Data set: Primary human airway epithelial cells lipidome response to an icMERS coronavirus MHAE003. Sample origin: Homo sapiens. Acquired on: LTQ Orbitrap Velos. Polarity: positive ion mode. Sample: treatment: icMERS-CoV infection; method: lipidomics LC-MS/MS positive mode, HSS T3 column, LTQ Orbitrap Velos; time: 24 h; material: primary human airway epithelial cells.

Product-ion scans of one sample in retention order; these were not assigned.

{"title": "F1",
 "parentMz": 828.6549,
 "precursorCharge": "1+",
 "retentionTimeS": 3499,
 "ions": [[184.040, 323], [499.395, 23], [546.415, 63], [562.944, 36], [587.587, 80], [603.687, 32], [629.777, 89], [643.750, 999], [645.225, 22], [666.868, 22], [687.772, 359], [741.623, 79], [768.845, 39], [769.812, 171], [770.739, 744], [771.890, 47], [785.701, 30], [810.858, 305]]}

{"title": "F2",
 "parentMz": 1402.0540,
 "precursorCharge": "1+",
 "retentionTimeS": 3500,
 "ions": [[313.337, 38], [363.420, 117], [364.279, 454], [365.225, 19], [486.298, 17], [535.731, 65], [585.677, 140], [658.628, 15], [676.590, 389], [677.207, 16], [708.699, 52], [726.630, 999], [898.910, 195], [948.932, 212], [1261.163, 15]]}

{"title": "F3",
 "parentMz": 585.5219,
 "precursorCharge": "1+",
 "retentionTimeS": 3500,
 "ions": [[271.334, 38], [272.314, 32], [277.269, 33], [279.279, 171], [280.332, 191], [288.249, 30], [298.321, 31], [455.553, 25], [474.403, 43], [494.564, 85], [512.584, 62], [529.492, 79], [530.463, 633], [550.699, 105], [566.739, 25], [567.748, 145], [568.642, 999], [569.542, 33]]}

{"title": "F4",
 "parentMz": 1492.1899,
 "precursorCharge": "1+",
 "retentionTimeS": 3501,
 "ions": [[720.791, 36], [721.729, 32], [744.730, 166], [745.760, 233], [746.726, 999], [747.708, 329], [748.713, 80], [758.703, 24], [759.758, 41], [760.725, 150], [761.748, 40], [770.704, 20], [771.683, 41], [927.804, 18], [928.798, 26], [929.868, 78], [1432.426, 34], [1433.416, 36]]}

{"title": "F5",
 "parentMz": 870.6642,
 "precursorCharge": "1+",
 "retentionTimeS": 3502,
 "ions": [[184.059, 137], [307.373, 105], [308.261, 32], [309.234, 174], [462.471, 27], [494.580, 26], [506.612, 37], [586.509, 27], [604.750, 39], [615.727, 132], [676.678, 77], [683.890, 58], [684.832, 94], [685.753, 999], [812.761, 490], [852.409, 37], [853.035, 71], [853.909, 29]]}

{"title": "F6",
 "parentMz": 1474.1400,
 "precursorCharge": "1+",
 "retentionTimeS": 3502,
 "ions": [[603.702, 64], [604.787, 130], [605.714, 261], [606.828, 94], [615.554, 74], [629.839, 74], [728.674, 70], [729.753, 108], [730.795, 78], [744.548, 143], [745.905, 143], [746.833, 300], [747.757, 314], [748.759, 999], [770.893, 80], [771.746, 93], [772.792, 93], [971.033, 108]]}

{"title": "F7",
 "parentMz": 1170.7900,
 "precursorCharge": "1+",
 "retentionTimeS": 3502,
 "ions": [[415.290, 116], [560.435, 288], [590.829, 94], [594.402, 170], [599.601, 80], [610.942, 239], [683.763, 260], [684.856, 318], [783.793, 133], [808.683, 74], [846.717, 223], [856.678, 314], [869.462, 560], [1009.589, 251], [1043.417, 657], [1113.843, 213], [1153.054, 999]]}

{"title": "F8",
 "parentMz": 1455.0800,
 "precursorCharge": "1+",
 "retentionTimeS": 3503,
 "ions": [[363.408, 116], [364.357, 296], [365.349, 323], [366.383, 92], [585.740, 69], [586.676, 136], [587.646, 114], [720.715, 170], [721.755, 123], [726.733, 382], [727.706, 999], [728.674, 771], [729.726, 341], [734.741, 206], [735.711, 83], [949.990, 133], [950.983, 117], [952.062, 145]]}

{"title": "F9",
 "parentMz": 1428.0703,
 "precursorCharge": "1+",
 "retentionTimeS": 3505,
 "ions": [[339.415, 64], [363.371, 162], [364.321, 394], [390.415, 108], [561.639, 74], [585.727, 143], [611.665, 27], [676.658, 25], [684.628, 40], [701.594, 26], [702.739, 527], [708.712, 76], [725.781, 49], [726.670, 999], [752.748, 145], [924.974, 162], [948.983, 148], [975.039, 61]]}

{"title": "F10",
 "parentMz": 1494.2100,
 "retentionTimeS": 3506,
 "ions": [[720.838, 25], [745.853, 40], [746.760, 853], [747.731, 999], [748.719, 274], [749.724, 17], [760.771, 121], [761.753, 149], [762.819, 49], [831.796, 12], [832.847, 13], [870.745, 11], [929.810, 57], [930.833, 90], [931.872, 34], [1434.356, 52], [1435.386, 21]]}

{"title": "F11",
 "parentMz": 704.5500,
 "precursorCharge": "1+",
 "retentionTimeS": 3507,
 "ions": [[95.085, 50], [109.101, 44], [135.116, 33], [184.073, 641], [185.076, 53], [266.283, 59], [267.287, 65], [313.273, 260], [314.276, 395], [315.278, 239], [339.288, 594], [340.292, 999], [341.294, 624], [364.260, 95], [365.263, 141], [366.265, 80], [391.278, 49], [392.284, 33]]}

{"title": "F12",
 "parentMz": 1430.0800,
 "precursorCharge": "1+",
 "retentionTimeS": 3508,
 "ions": [[363.427, 228], [364.267, 555], [365.336, 204], [366.330, 105], [390.422, 192], [586.665, 139], [587.767, 101], [702.746, 334], [703.676, 525], [704.642, 252], [726.581, 618], [727.600, 999], [728.712, 497], [753.737, 172], [926.104, 117], [926.995, 164], [949.980, 182], [950.897, 123]]}

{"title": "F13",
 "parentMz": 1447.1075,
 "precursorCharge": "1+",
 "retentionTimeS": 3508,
 "ions": [[390.384, 158], [504.418, 205], [603.846, 568], [604.670, 705], [605.704, 538], [629.681, 172], [630.751, 318], [631.631, 210], [702.716, 178], [703.759, 420], [704.615, 193], [744.705, 486], [745.696, 999], [746.620, 917], [770.765, 250], [772.647, 125], [969.091, 156], [995.081, 101]]}

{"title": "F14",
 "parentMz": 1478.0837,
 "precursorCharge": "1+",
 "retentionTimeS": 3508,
 "ions": [[364.356, 226], [390.377, 289], [391.307, 194], [720.724, 834], [726.626, 421], [727.755, 736], [728.747, 253], [734.806, 612], [746.771, 999], [747.797, 320], [748.748, 155], [752.721, 501], [753.732, 894], [754.716, 634], [760.761, 740], [778.754, 144], [976.004, 205], [976.956, 345]]}

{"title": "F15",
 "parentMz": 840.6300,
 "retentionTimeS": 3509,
 "ions": [[183.997, 999], [185.014, 256], [186.028, 90], [506.535, 18], [575.601, 16], [585.672, 15], [655.651, 473], [656.740, 14], [678.958, 14], [742.792, 15], [753.711, 20], [781.787, 17], [782.728, 15], [822.752, 20]]}

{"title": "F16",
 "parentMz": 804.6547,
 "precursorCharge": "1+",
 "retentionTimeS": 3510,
 "ions": [[184.087, 174], [185.126, 25], [453.406, 50], [497.534, 21], [500.317, 48], [605.785, 85], [619.788, 212], [661.889, 35], [663.724, 999], [664.614, 25], [703.629, 26], [743.713, 41], [745.837, 38], [746.780, 64], [761.609, 70], [769.901, 22], [785.704, 21], [786.896, 123]]}

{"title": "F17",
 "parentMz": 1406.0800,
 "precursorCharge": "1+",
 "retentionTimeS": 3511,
 "ions": [[339.400, 133], [340.366, 99], [364.267, 368], [365.246, 153], [366.373, 35], [390.252, 81], [391.344, 98], [561.605, 92], [562.613, 158], [563.606, 86], [685.693, 56], [702.656, 659], [703.599, 999], [704.621, 666], [924.894, 79], [925.920, 189], [926.949, 205], [952.986, 48]]}

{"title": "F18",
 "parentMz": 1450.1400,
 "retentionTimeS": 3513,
 "ions": [[504.817, 157], [505.472, 118], [603.675, 120], [604.664, 320], [606.383, 453], [607.798, 176], [703.909, 116], [705.004, 217], [724.690, 216], [745.786, 206], [746.767, 761], [747.844, 999], [748.678, 779], [749.541, 183], [772.742, 169], [774.695, 86], [968.059, 99], [1129.502, 107]]}

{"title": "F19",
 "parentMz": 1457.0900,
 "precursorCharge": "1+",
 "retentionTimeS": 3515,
 "ions": [[364.250, 200], [365.303, 156], [390.243, 369], [391.357, 203], [392.351, 116], [612.760, 141], [702.628, 193], [703.679, 307], [704.684, 264], [705.741, 165], [752.657, 359], [753.682, 999], [754.628, 962], [755.664, 408], [954.030, 138], [975.915, 144], [976.951, 123], [978.026, 198]]}

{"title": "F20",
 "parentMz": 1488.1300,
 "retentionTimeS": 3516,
 "ions": [[445.877, 23], [603.730, 101], [618.727, 50], [718.635, 138], [726.969, 32], [742.758, 54], [744.731, 999], [745.701, 46], [758.696, 99], [768.744, 42], [770.739, 170], [771.960, 31], [786.785, 213], [841.871, 34], [925.995, 37], [928.020, 78], [1427.020, 41], [1451.271, 39]]}

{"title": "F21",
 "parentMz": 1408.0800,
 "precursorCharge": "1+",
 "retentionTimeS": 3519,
 "ions": [[339.338, 131], [340.354, 119], [364.251, 273], [365.269, 268], [366.204, 211], [562.693, 185], [563.708, 217], [564.635, 239], [687.671, 78], [702.681, 362], [703.641, 760], [704.656, 999], [705.655, 792], [706.730, 235], [925.989, 78], [926.898, 323], [928.019, 286], [929.020, 112]]}

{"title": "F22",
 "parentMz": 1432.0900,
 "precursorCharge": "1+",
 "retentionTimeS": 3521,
 "ions": [[339.360, 258], [340.338, 234], [364.243, 333], [365.339, 140], [390.298, 392], [391.401, 329], [463.374, 59], [587.662, 151], [588.613, 161], [702.773, 372], [703.743, 532], [704.732, 298], [711.699, 63], [728.663, 740], [729.694, 999], [730.752, 662], [951.775, 584], [952.915, 550]]}

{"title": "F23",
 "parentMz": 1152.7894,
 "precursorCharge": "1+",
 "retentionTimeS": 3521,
 "ions": [[281.193, 39], [480.348, 60], [498.475, 118], [540.792, 30], [648.823, 69], [666.739, 999], [792.828, 56], [828.982, 129], [835.814, 24], [891.952, 41], [895.892, 52], [927.146, 112], [972.944, 70], [990.860, 330], [1025.753, 41], [1096.232, 61], [1135.010, 277], [1136.098, 32]]}

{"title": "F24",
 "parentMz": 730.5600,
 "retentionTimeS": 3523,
 "ions": [[95.085, 22], [97.101, 22], [109.100, 14], [121.101, 13], [135.116, 15], [184.073, 302], [248.244, 11], [266.255, 19], [292.299, 19], [293.302, 23], [294.306, 14], [339.288, 594], [340.292, 999], [341.294, 579], [390.275, 93], [391.278, 172], [392.282, 106], [712.553, 22]]}

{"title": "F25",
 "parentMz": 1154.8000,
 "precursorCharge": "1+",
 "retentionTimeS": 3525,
 "ions": [[666.924, 615], [667.958, 480], [668.823, 999], [776.892, 171], [785.644, 145], [787.778, 105], [813.868, 223], [830.629, 429], [878.915, 159], [990.339, 131], [992.995, 650], [993.885, 117], [1057.042, 342], [1096.265, 234], [1096.970, 322], [1118.799, 119], [1120.210, 176], [1136.814, 164]]}

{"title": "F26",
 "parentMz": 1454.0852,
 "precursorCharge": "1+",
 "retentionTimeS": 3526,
 "ions": [[339.412, 38], [363.403, 69], [364.317, 134], [390.382, 305], [391.774, 24], [561.634, 52], [611.681, 102], [702.058, 26], [702.713, 375], [709.159, 26], [710.831, 24], [726.597, 43], [728.787, 38], [734.783, 47], [752.708, 999], [950.791, 173], [975.068, 123], [975.802, 16]]}

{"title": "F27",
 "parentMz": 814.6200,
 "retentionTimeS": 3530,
 "ions": [[184.020, 999], [185.042, 231], [186.063, 72], [526.489, 12], [629.628, 293], [756.748, 10]]}

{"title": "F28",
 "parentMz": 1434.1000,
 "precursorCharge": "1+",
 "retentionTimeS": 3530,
 "ions": [[340.373, 187], [365.362, 284], [390.418, 241], [391.368, 289], [564.677, 208], [588.782, 221], [591.640, 475], [702.982, 260], [703.888, 413], [704.823, 435], [705.696, 311], [728.680, 555], [729.746, 280], [730.846, 999], [731.822, 192], [732.791, 333], [953.047, 222], [954.039, 521]]}

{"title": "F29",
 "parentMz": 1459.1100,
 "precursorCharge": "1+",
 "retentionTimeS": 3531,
 "ions": [[339.211, 116], [340.307, 110], [390.302, 301], [391.325, 352], [392.406, 235], [588.672, 153], [589.688, 65], [590.573, 74], [712.754, 70], [728.613, 500], [729.596, 891], [730.713, 999], [731.659, 536], [732.379, 59], [757.703, 41], [978.049, 149], [978.998, 310], [980.024, 106]]}

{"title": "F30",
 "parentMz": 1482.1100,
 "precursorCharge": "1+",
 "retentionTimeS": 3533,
 "ions": [[390.334, 886], [391.296, 416], [613.659, 218], [720.671, 726], [728.638, 772], [729.740, 872], [730.624, 272], [734.759, 247], [735.735, 335], [746.709, 209], [748.781, 188], [752.715, 440], [753.695, 999], [754.689, 764], [762.801, 474], [778.666, 286], [945.791, 177], [1001.901, 305]]}

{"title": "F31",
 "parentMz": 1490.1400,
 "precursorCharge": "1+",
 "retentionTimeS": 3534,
 "ions": [[603.654, 68], [720.728, 69], [744.758, 884], [745.821, 69], [746.746, 999], [758.886, 148], [760.849, 91], [761.667, 59], [762.725, 567], [770.655, 116], [771.879, 79], [772.820, 179], [784.979, 59], [786.743, 110], [788.634, 145], [831.902, 54], [927.878, 85], [1431.372, 111]]}

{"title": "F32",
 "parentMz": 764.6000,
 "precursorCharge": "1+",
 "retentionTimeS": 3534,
 "ions": [[184.072, 999], [185.042, 293], [186.066, 104]]}

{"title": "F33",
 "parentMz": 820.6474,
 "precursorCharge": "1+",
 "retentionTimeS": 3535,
 "ions": [[104.107, 97], [106.898, 11], [125.000, 16], [184.073, 999], [185.076, 23], [186.077, 20], [234.088, 11], [246.087, 16], [255.231, 261], [283.262, 840], [311.294, 244], [679.558, 24]]}

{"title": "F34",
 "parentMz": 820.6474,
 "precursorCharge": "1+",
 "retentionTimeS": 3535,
 "ions": [[184.050, 257], [184.975, 19], [255.195, 185], [255.799, 22], [283.277, 999], [284.159, 24], [311.315, 330], [415.430, 22], [633.618, 37], [634.722, 49], [635.693, 274], [679.693, 420], [760.639, 22], [761.792, 46], [762.825, 121], [777.638, 21], [802.818, 247], [803.778, 57]]}

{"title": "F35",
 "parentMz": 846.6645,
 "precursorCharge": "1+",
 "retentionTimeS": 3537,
 "ions": [[104.107, 540], [124.999, 24], [128.148, 22], [149.183, 20], [163.961, 18], [171.095, 19], [184.073, 999], [200.916, 20], [206.788, 25], [210.229, 18], [283.262, 39], [371.453, 23], [661.599, 57], [815.472, 23], [846.655, 203]]}

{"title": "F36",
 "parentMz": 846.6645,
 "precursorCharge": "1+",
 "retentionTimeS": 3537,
 "ions": [[184.049, 63], [283.344, 40], [309.357, 22], [508.491, 12], [533.608, 12], [556.747, 16], [606.115, 18], [659.815, 182], [660.804, 204], [661.728, 999], [662.633, 15], [684.919, 13], [705.977, 14], [786.848, 13], [787.994, 25], [788.846, 150], [828.977, 69], [829.761, 23]]}

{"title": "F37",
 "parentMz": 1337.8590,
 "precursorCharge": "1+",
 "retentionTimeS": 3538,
 "ions": [[554.462, 61], [629.577, 58], [633.418, 100], [648.765, 216], [744.929, 61], [762.975, 94], [771.067, 178], [771.879, 198], [772.731, 999], [773.637, 183], [813.731, 201], [1116.809, 57], [1176.081, 176], [1184.168, 111], [1266.365, 97], [1303.077, 73], [1319.209, 70], [1320.227, 117]]}

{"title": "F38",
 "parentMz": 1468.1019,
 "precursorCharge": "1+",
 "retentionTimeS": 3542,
 "ions": [[339.369, 88], [364.262, 229], [377.373, 242], [390.389, 122], [587.744, 107], [599.575, 162], [720.824, 173], [721.688, 110], [722.676, 79], [728.624, 555], [729.321, 41], [734.800, 36], [740.676, 999], [746.904, 42], [747.852, 122], [748.807, 56], [988.889, 134], [1450.366, 39]]}

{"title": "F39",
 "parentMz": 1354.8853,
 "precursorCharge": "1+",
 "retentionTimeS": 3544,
 "ions": [[296.347, 47], [541.568, 27], [567.695, 51], [746.608, 155], [747.638, 37], [770.644, 43], [771.781, 35], [772.705, 31], [773.737, 91], [786.123, 29], [786.744, 68], [788.054, 92], [788.890, 999], [789.788, 798], [989.945, 29], [1151.685, 54], [1323.009, 52], [1337.298, 28]]}

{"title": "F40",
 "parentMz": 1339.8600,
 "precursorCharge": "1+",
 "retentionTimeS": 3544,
 "ions": [[312.373, 93], [567.974, 94], [568.808, 186], [669.416, 98], [710.559, 138], [751.467, 187], [760.695, 203], [764.864, 38], [772.837, 999], [773.799, 628], [774.829, 523], [788.610, 525], [795.872, 76], [973.891, 201], [1279.096, 119]]}

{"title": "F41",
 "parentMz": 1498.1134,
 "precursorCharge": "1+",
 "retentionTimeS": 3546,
 "ions": [[390.391, 80], [587.688, 35], [629.686, 999], [630.480, 24], [655.675, 325], [702.752, 40], [710.738, 11], [728.732, 247], [734.787, 16], [735.838, 35], [762.746, 13], [763.775, 33], [768.839, 14], [770.535, 676], [771.298, 28], [796.696, 178], [1017.987, 14], [1018.978, 141]]}

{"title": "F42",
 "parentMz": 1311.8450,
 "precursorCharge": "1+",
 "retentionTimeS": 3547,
 "ions": [[741.734, 141], [745.681, 239], [746.852, 999], [747.512, 136], [772.720, 120], [774.684, 154], [788.653, 233], [815.709, 192], [825.786, 117], [872.891, 184], [916.928, 120], [933.058, 107], [966.790, 247], [1014.055, 178], [1109.466, 251], [1149.680, 100], [1211.191, 161], [1294.110, 178]]}

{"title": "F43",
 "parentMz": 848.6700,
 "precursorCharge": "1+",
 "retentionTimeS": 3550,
 "ions": [[184.057, 999], [185.003, 108], [246.112, 98], [262.121, 199], [290.221, 54], [523.613, 75], [603.740, 66], [645.684, 56], [663.891, 343], [665.376, 142], [707.722, 149], [763.794, 67], [773.805, 64], [788.692, 336], [789.745, 779], [790.751, 967], [815.582, 75], [830.811, 697]]}

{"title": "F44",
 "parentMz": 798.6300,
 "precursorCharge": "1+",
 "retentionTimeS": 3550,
 "ions": [[184.104, 999], [185.122, 20], [508.484, 22], [655.725, 73], [656.720, 115], [657.712, 993], [658.652, 22], [739.706, 22]]}

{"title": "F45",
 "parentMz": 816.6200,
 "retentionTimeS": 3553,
 "ions": [[184.072, 516], [185.050, 150], [186.127, 55], [605.671, 17], [631.662, 999], [632.618, 22]]}

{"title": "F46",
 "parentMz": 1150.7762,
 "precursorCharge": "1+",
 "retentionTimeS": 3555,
 "ions": [[436.412, 114], [450.372, 75], [562.314, 76], [628.711, 97], [664.841, 999], [810.590, 119], [988.283, 132], [1091.531, 204], [1095.104, 78], [1109.295, 324], [1132.932, 427]]}

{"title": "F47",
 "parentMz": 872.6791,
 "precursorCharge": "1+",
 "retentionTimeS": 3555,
 "ions": [[184.087, 237], [262.135, 26], [309.360, 26], [464.565, 52], [577.579, 27], [685.751, 75], [687.161, 260], [687.802, 999], [688.604, 32], [731.639, 44], [751.816, 31], [787.907, 31], [813.665, 167], [814.759, 513], [815.859, 26], [816.717, 30], [854.837, 100], [855.674, 56]]}

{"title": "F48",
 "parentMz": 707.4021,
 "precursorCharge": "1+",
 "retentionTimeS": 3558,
 "ions": [[184.022, 296], [185.031, 23], [322.013, 296], [333.329, 261], [351.360, 999], [365.361, 20], [366.323, 45], [371.023, 20], [441.395, 30], [467.394, 22], [563.643, 32], [564.660, 85], [565.617, 397], [566.587, 103], [587.686, 103], [609.661, 173], [688.931, 80], [690.342, 601]]}

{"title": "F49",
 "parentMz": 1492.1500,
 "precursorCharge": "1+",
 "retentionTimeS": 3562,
 "ions": [[579.779, 144], [605.805, 557], [630.780, 349], [631.723, 109], [702.703, 362], [704.731, 241], [720.671, 237], [744.739, 132], [745.812, 127], [746.739, 999], [747.805, 237], [760.648, 607], [761.905, 134], [772.743, 561], [788.822, 966], [789.771, 340], [790.755, 362], [1013.040, 374]]}

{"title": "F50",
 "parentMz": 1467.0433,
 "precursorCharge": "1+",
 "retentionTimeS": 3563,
 "ions": [[627.684, 166], [669.589, 149], [679.798, 187], [680.871, 167], [720.668, 481], [721.451, 363], [732.842, 266], [746.851, 999], [747.800, 521], [760.620, 98], [788.618, 739], [800.471, 116], [804.153, 107], [836.376, 172], [862.759, 218], [931.062, 146], [955.810, 108], [963.962, 120]]}

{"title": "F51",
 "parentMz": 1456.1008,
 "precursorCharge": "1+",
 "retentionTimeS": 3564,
 "ions": [[339.331, 58], [364.292, 137], [365.354, 102], [390.281, 215], [587.644, 144], [668.984, 13], [702.723, 30], [710.703, 47], [727.769, 65], [728.732, 999], [729.561, 19], [754.762, 42], [788.896, 27], [950.222, 20], [951.068, 116], [977.035, 243], [977.849, 12], [1315.129, 15]]}

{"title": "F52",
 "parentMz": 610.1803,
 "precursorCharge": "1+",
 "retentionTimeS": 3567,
 "ions": [[149.044, 161], [167.055, 72], [221.084, 244], [225.042, 25], [239.094, 171], [266.997, 11], [268.978, 11], [281.050, 110], [285.009, 301], [299.061, 221], [344.975, 50], [355.069, 999], [359.028, 13], [373.079, 23], [400.983, 88], [415.035, 97], [418.994, 85], [489.054, 19]]}

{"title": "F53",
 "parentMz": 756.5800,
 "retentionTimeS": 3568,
 "ions": [[146.981, 80], [184.073, 999], [213.198, 39], [214.069, 40], [247.852, 42], [300.882, 35], [349.677, 39], [355.070, 70], [365.304, 528], [366.307, 804], [367.310, 503], [390.273, 81], [391.034, 45], [391.279, 131], [392.279, 70], [573.485, 67], [707.870, 35], [738.555, 54]]}

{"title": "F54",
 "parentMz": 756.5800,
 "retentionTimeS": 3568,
 "ions": [[184.058, 44], [365.370, 160], [366.357, 286], [367.364, 176], [390.336, 655], [391.321, 999], [392.325, 588], [417.362, 15], [418.381, 12], [587.615, 25], [615.639, 35], [697.664, 43], [737.836, 20], [738.694, 357]]}

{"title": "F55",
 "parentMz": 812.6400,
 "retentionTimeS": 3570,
 "ions": [[184.049, 999], [184.973, 88], [524.563, 10], [627.633, 37], [628.623, 17], [629.749, 49], [752.700, 64], [753.655, 316], [754.569, 33], [794.833, 109]]}

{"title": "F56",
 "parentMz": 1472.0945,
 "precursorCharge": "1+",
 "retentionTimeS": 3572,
 "ions": [[339.422, 41], [341.372, 88], [364.362, 89], [390.267, 20], [603.725, 105], [629.677, 999], [630.599, 21], [701.981, 31], [702.774, 231], [728.787, 47], [744.633, 89], [754.726, 30], [770.113, 167], [770.729, 735], [966.704, 31], [992.956, 142], [1021.107, 22], [1331.290, 36]]}

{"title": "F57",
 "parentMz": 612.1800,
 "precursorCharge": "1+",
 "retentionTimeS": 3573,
 "ions": [[149.044, 229], [167.055, 86], [221.083, 307], [223.080, 116], [239.094, 197], [281.049, 98], [283.048, 85], [285.009, 287], [286.009, 100], [287.005, 204], [299.060, 181], [301.058, 171], [355.069, 603], [356.069, 370], [357.066, 999], [402.981, 96], [417.034, 110], [420.991, 108]]}

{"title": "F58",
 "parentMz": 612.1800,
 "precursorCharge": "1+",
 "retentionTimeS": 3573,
 "ions": [[221.063, 39], [222.083, 19], [223.046, 20], [267.006, 21], [269.093, 23], [281.101, 52], [282.101, 25], [283.115, 42], [355.108, 593], [356.094, 386], [357.103, 999], [357.879, 30], [371.138, 27], [372.183, 20], [373.113, 67], [579.274, 64], [594.624, 21], [595.280, 41]]}

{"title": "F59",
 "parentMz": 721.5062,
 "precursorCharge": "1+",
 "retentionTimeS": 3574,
 "ions": [[184.056, 999], [185.060, 193], [186.169, 34], [579.642, 26], [580.648, 147], [581.686, 149], [598.762, 14], [607.433, 22], [661.925, 13], [663.581, 160], [665.656, 11], [679.583, 11], [703.810, 40], [704.917, 24], [705.727, 45]]}

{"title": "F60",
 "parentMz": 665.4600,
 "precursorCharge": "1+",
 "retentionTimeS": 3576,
 "ions": [[552.453, 58], [553.435, 134], [607.662, 26], [608.576, 294], [609.468, 999], [610.139, 46]]}

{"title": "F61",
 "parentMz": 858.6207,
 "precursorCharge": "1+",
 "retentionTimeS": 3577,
 "ions": [[194.979, 154], [196.147, 999], [246.049, 250], [603.641, 15], [618.597, 15], [673.781, 249], [717.846, 30], [799.782, 16], [840.863, 40]]}

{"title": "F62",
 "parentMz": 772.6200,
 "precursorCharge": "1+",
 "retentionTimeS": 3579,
 "ions": [[341.741, 29], [342.763, 31], [630.779, 999], [631.709, 548]]}

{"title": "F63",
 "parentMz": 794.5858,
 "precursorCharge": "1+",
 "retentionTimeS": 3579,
 "ions": [[97.101, 40], [120.966, 437], [145.997, 56], [146.982, 214], [164.008, 559], [165.012, 56], [184.073, 978], [342.308, 107], [343.306, 33], [589.556, 134], [611.535, 55], [631.557, 329], [651.528, 77], [652.536, 122], [653.538, 999], [671.547, 39], [735.528, 243], [751.518, 108]]}

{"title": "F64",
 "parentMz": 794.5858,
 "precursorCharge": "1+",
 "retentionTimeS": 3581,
 "ions": [[184.062, 257], [185.014, 24], [608.619, 23], [609.687, 32], [611.835, 44], [651.625, 64], [652.690, 268], [653.675, 855], [654.310, 23], [663.664, 107], [664.651, 64], [670.781, 25], [671.782, 54], [734.851, 65], [735.679, 999], [750.662, 209], [751.684, 763], [776.784, 37]]}

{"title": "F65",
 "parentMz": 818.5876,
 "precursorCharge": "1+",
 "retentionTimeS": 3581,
 "ions": [[104.107, 11], [120.966, 13], [125.000, 36], [156.138, 787], [157.141, 138], [164.008, 21], [184.073, 999], [185.077, 341], [186.077, 314], [187.081, 66], [188.082, 12], [677.546, 26], [678.551, 12]]}

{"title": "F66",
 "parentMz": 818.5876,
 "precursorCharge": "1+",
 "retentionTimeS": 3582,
 "ions": [[184.064, 619], [185.096, 319], [186.095, 197], [187.184, 67], [505.429, 29], [506.540, 58], [507.478, 33], [552.402, 31], [633.858, 32], [635.786, 38], [663.671, 58], [677.719, 999], [695.684, 44], [720.713, 38], [759.778, 450], [775.644, 991], [776.572, 49], [800.860, 61]]}

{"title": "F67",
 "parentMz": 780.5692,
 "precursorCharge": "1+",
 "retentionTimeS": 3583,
 "ions": [[388.367, 98], [389.371, 71], [390.358, 295], [391.315, 305], [392.322, 218], [418.435, 66], [419.406, 70], [597.724, 55], [600.721, 118], [618.800, 57], [639.719, 999], [656.756, 62], [663.670, 53], [720.695, 78], [721.635, 521], [737.647, 147], [762.832, 291], [763.765, 58]]}

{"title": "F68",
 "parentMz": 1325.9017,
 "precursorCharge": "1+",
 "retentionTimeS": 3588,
 "ions": [[327.254, 22], [383.179, 25], [439.347, 81], [495.347, 225], [496.242, 16], [551.423, 240], [607.480, 348], [608.540, 12], [663.512, 999], [664.420, 22]]}

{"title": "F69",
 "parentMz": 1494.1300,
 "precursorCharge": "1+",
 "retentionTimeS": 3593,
 "ions": [[605.652, 683], [606.644, 999], [607.625, 446], [608.283, 22], [746.615, 350], [747.679, 650], [748.632, 339], [1353.410, 16]]}

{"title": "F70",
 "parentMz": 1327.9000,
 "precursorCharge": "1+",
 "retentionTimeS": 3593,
 "ions": [[383.118, 86], [384.173, 25], [439.256, 84], [441.265, 53], [495.442, 115], [496.516, 21], [497.432, 101], [498.115, 14], [551.481, 228], [552.418, 198], [553.345, 83], [607.664, 155], [608.552, 175], [609.337, 72], [663.619, 669], [664.642, 999], [665.664, 435]]}

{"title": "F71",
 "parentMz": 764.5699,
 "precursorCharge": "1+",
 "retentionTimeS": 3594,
 "ions": [[184.021, 463], [185.140, 160], [186.163, 23], [264.254, 261], [366.444, 39], [572.708, 47], [579.769, 62], [583.352, 40], [584.684, 999], [586.700, 91], [602.711, 320], [609.390, 21], [623.742, 46], [662.900, 31], [663.680, 248], [664.723, 133], [665.603, 405], [745.815, 25]]}

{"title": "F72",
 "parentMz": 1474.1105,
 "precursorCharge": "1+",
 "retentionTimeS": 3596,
 "ions": [[337.331, 12], [364.378, 47], [365.404, 15], [390.359, 39], [392.441, 48], [587.665, 59], [605.661, 999], [606.716, 25], [631.625, 54], [710.710, 26], [726.857, 12], [728.588, 395], [746.625, 628], [747.696, 24], [772.761, 38], [968.813, 64], [994.982, 77], [997.023, 31]]}

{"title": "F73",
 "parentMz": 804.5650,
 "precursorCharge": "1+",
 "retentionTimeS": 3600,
 "ions": [[184.113, 73], [237.160, 17], [418.474, 13], [441.476, 23], [602.944, 11], [605.750, 133], [607.513, 58], [619.667, 105], [648.745, 11], [663.580, 848], [664.369, 18], [743.864, 24], [746.673, 999], [747.788, 14], [755.222, 149], [761.666, 19], [786.775, 118], [787.713, 12]]}

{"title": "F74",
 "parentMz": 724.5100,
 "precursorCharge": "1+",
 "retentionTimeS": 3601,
 "ions": [[164.102, 59], [184.122, 53], [335.413, 58], [340.424, 45], [361.302, 152], [364.307, 492], [386.389, 108], [390.396, 211], [583.732, 52], [600.712, 88], [663.579, 130], [664.606, 348], [665.572, 461], [667.721, 132], [668.741, 80], [681.030, 84], [681.668, 999], [706.789, 141]]}
